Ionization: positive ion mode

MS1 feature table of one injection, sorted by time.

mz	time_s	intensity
547.493	909	1.4e1
128.952	909	1.2e1
493.448	909	5.1e0
165.993	910	4.6e1
510.488	910	3.9e1
101.010	910	3.8e1
138.980	910	3.6e1
506.470	910	2.2e1
182.188	910	1.6e1
101.966	910	1.2e1
286.910	910	2.2e1
314.274	910	2.0e1
633.604	910	1.6e1
408.366	910	1.0e1
539.199	911	1.5e1
223.992	911	4.5e1
241.887	911	2.8e1
630.601	911	1.9e1
670.599	911	1.6e1
543.208	911	1.5e1
566.556	912	3.8e1
494.801	912	2.0e1
532.477	912	2.0e1
480.445	912	1.9e1
607.597	912	1.5e1
528.548	912	1.2e1
142.991	912	4.4e1
624.640	912	3.5e1
620.599	912	3.4e1
536.509	913	4.8e1
223.988	913	4.3e1
496.483	913	3.0e1
560.498	913	2.3e1
609.607	913	2.0e1
485.279	913	1.6e1
533.475	913	1.5e1
188.977	913	1.4e1
101.969	913	1.2e1
111.278	913	1.2e1
559.515	913	7.1e0
101.508	913	4.2e1
580.581	913	3.7e1
534.490	913	3.7e1
646.604	913	2.8e1
114.014	913	2.7e1
156.992	913	2.0e1
563.526	913	1.4e1
520.482	914	2.8e1
590.554	914	2.9e1
508.474	914	2.8e1
512.513	914	2.5e1
551.532	914	2.2e1
573.504	914	1.6e1
124.965	914	1.4e1
691.681	914	1.3e1
653.665	914	1.2e1
522.490	915	3.9e1
483.463	915	1.1e1
258.914	915	9.8e0
548.507	915	3.8e1
558.495	915	2.4e1
630.591	915	2.4e1
468.452	915	1.5e1
514.520	915	1.5e1
712.643	915	1.1e1
137.959	915	1.1e1
604.567	916	3.6e1
647.634	916	1.7e1
165.991	916	4.6e1
580.570	916	3.5e1
574.535	916	2.9e1
927.218	916	1.7e1
688.664	916	1.5e1
335.284	916	7.1e0
625.520	916	6.1e0
576.544	917	3.5e1
546.499	917	2.9e1
467.280	917	2.1e1
549.514	917	2.1e1
644.632	917	2.0e1
182.191	917	1.9e1
677.470	917	6.1e0
550.534	917	4.5e1
524.514	917	4.1e1
112.089	917	1.8e1
509.479	917	1.6e1
185.993	917	1.5e1
401.287	917	1.2e1
634.618	918	3.9e1
146.982	918	2.6e1
532.493	918	2.5e1
611.615	918	1.9e1
612.535	918	1.8e1
336.310	918	1.3e1
677.670	918	1.3e1
675.666	918	1.2e1
183.956	918	9.1e0
608.611	918	3.7e1
565.550	918	2.5e1
508.263	918	1.8e1
927.232	918	1.8e1
665.668	918	1.6e1
673.643	918	1.4e1
101.963	918	1.2e1
102.514	918	8.2e0
538.525	919	4.7e1
650.641	919	3.1e1
579.560	919	2.3e1
103.957	919	1.7e1
117.962	919	2.7e1
623.611	919	2.3e1
662.640	919	2.3e1
645.597	919	1.8e1
698.635	919	1.3e1
186.978	920	4.9e1
245.878	920	4.5e1
533.497	920	1.4e1
113.965	920	1.2e1
112.084	920	1.1e1
622.617	920	3.8e1
650.655	920	2.9e1
678.671	920	2.0e1
639.167	920	1.3e1
147.950	920	1.1e1
701.664	920	7.9e0
606.593	921	4.4e1
564.542	921	4.0e1
580.583	921	4.0e1
540.546	921	3.2e1
618.585	921	2.8e1
664.669	921	2.6e1
103.960	921	2.0e1
137.967	921	1.4e1
594.589	921	4.2e1
592.572	921	4.2e1
927.245	921	1.9e1
583.602	921	1.4e1
675.622	921	1.2e1
627.547	921	1.0e1
593.262	922	4.7e1
510.493	922	3.6e1
100.958	922	2.1e1
136.023	922	1.5e1
178.993	922	9.2e0
536.519	922	4.1e1
142.992	922	3.8e1
616.578	922	3.5e1
449.257	922	1.2e1
662.658	923	2.9e1
609.611	923	2.7e1
577.543	923	2.6e1
546.491	923	2.3e1
605.559	923	2.3e1
523.495	923	2.0e1
468.445	923	1.7e1
497.489	923	1.5e1
339.340	923	1.0e1
660.625	923	2.6e1
244.887	923	2.5e1
137.962	923	1.6e1
357.268	923	1.4e1
451.790	923	7.1e0
594.596	924	5.3e1
582.581	924	3.5e1
496.474	924	2.9e1
607.609	924	2.4e1
528.540	924	2.1e1
581.570	924	2.0e1
690.679	924	1.8e1
560.513	924	3.4e1
508.483	924	3.2e1
241.890	924	2.2e1
645.620	924	2.1e1
658.623	925	2.0e1
112.088	925	1.7e1
154.970	925	1.5e1
856.483	925	6.6e0
512.513	925	3.2e1
928.244	925	1.7e1
673.659	925	1.6e1
467.283	925	1.5e1
615.545	925	1.4e1
629.596	925	1.4e1
671.620	925	1.3e1
485.294	925	1.1e1
146.982	926	3.8e1
610.615	926	3.5e1
142.989	926	3.4e1
596.608	926	3.4e1
539.515	926	2.8e1
672.626	926	2.7e1
482.465	926	2.3e1
553.553	926	2.1e1
508.276	926	2.0e1
484.488	926	1.7e1
700.653	926	1.5e1
520.486	926	2.8e1
637.631	926	2.2e1
511.498	926	1.7e1
147.945	926	1.4e1
612.626	926	1.2e1
470.455	926	1.2e1
716.695	926	9.8e0
646.620	927	3.9e1
674.644	927	3.0e1
632.600	927	2.9e1
138.979	927	2.7e1
494.462	927	2.4e1
113.970	927	1.5e1
101.965	927	1.2e1
438.376	927	1.2e1
538.532	927	5.2e1
580.567	927	4.2e1
622.613	927	4.0e1
536.507	927	3.8e1
648.628	927	3.2e1
498.501	927	3.2e1
619.585	927	2.6e1
678.686	927	2.5e1
631.592	927	2.5e1
589.545	927	2.2e1
718.683	927	1.5e1
483.466	927	1.5e1
639.159	927	1.1e1
186.979	928	4.8e1
115.967	928	3.9e1
600.547	928	2.5e1
523.500	928	2.4e1
567.548	928	2.3e1
663.656	928	2.0e1
708.724	928	1.2e1
408.363	928	1.1e1
592.576	929	5.1e1
576.550	929	4.3e1
245.881	929	3.7e1
568.558	929	3.5e1
556.571	929	2.0e1
702.677	929	2.0e1
201.984	929	1.4e1
183.967	929	1.2e1
722.727	929	1.2e1
137.969	929	1.0e1
552.534	929	5.4e1
566.560	929	4.4e1
644.606	929	2.5e1
649.625	929	2.1e1
535.506	929	1.9e1
689.661	929	1.6e1
541.550	929	1.4e1
113.522	929	1.2e1
668.553	929	7.1e0
554.553	930	5.2e1
604.574	930	4.1e1
579.554	930	3.1e1
117.963	930	2.2e1
541.204	930	1.9e1
698.672	930	1.3e1
102.507	930	1.1e1
550.532	931	4.7e1
620.603	931	4.7e1
634.624	931	4.4e1
563.524	931	2.8e1
539.538	931	2.2e1
528.538	931	1.4e1
495.468	931	1.2e1
610.607	931	4.4e1
636.640	931	4.1e1
596.602	931	3.8e1
618.581	931	3.5e1
679.720	931	1.4e1
618.590	932	4.4e1
313.274	932	3.6e1
575.518	932	2.7e1
569.585	932	1.8e1
564.542	932	5.4e1
536.513	932	4.9e1
507.260	932	4.3e1
540.546	932	4.2e1
522.503	932	3.9e1
607.586	932	3.7e1
588.539	932	3.5e1
526.534	932	3.5e1
670.615	932	2.2e1
585.519	932	1.8e1
100.955	932	1.8e1
573.499	932	1.8e1
677.674	932	1.4e1
102.091	932	1.2e1
357.261	932	1.1e1
568.570	933	4.9e1
708.503	933	1.0e1
590.564	933	4.9e1
548.517	933	4.7e1
686.655	933	2.0e1
102.130	933	1.4e1
452.396	933	1.2e1
580.582	934	4.8e1
574.522	934	3.4e1
605.571	934	2.6e1
702.690	934	2.0e1
659.616	934	1.9e1
643.585	934	1.6e1
530.465	934	1.3e1
581.580	934	3.0e1
600.526	934	2.6e1
584.598	934	1.7e1
124.086	934	9.1e0
582.587	935	4.1e1
577.536	935	3.4e1
616.572	935	3.4e1
676.657	935	3.2e1
595.580	935	3.0e1
167.990	935	1.2e1
632.610	935	4.1e1
647.617	935	3.0e1
625.632	935	2.4e1
622.624	936	5.0e1
638.651	936	3.4e1
619.589	936	3.2e1
662.643	936	3.1e1
494.474	936	2.6e1
637.631	936	2.5e1
714.674	936	2.2e1
114.018	936	2.2e1
112.090	936	2.0e1
604.568	936	4.8e1
136.021	936	1.6e1
513.507	936	1.3e1
608.606	937	5.2e1
558.499	937	2.6e1
661.630	937	1.9e1
534.495	937	3.9e1
602.560	937	3.8e1
688.659	937	3.2e1
559.486	937	1.7e1
707.491	937	1.5e1
515.388	937	1.5e1
484.478	937	1.4e1
165.989	938	3.0e1
182.187	938	2.7e1
413.264	938	1.5e1
710.688	938	1.2e1
595.589	938	3.6e1
567.560	938	3.3e1
647.623	938	2.4e1
690.683	938	2.3e1
649.648	938	2.2e1
663.643	938	2.0e1
606.596	939	5.3e1
522.496	939	4.1e1
650.644	939	4.1e1
615.557	939	2.3e1
158.966	939	1.0e1
499.484	939	9.1e0
156.997	939	9.1e0
554.563	939	5.1e1
632.602	939	4.6e1
546.492	939	2.8e1
617.578	939	2.2e1
182.190	939	2.1e1
380.332	939	2.0e1
568.443	939	1.5e1
464.410	939	1.4e1
550.523	940	5.3e1
638.638	940	3.1e1
138.977	940	1.9e1
712.663	940	1.1e1
576.549	940	4.6e1
587.526	940	2.3e1
569.568	940	2.1e1
583.586	940	1.9e1
562.525	941	5.1e1
634.623	941	4.6e1
640.649	941	1.4e1
672.630	941	3.1e1
674.637	941	3.1e1
573.503	941	2.4e1
601.532	941	2.3e1
507.276	941	2.3e1
715.191	941	2.3e1
680.678	941	2.1e1
659.621	941	1.8e1
689.672	941	1.7e1
679.670	941	1.7e1
154.972	941	8.1e0
594.583	942	4.8e1
186.985	942	3.4e1
520.476	942	2.8e1
103.960	942	2.1e1
114.015	942	1.9e1
611.617	942	1.8e1
100.959	942	1.7e1
507.465	942	1.1e1
630.595	942	4.4e1
591.556	942	3.6e1
165.993	942	2.3e1
582.583	943	4.7e1
608.592	943	4.5e1
223.992	943	3.1e1
357.255	943	1.7e1
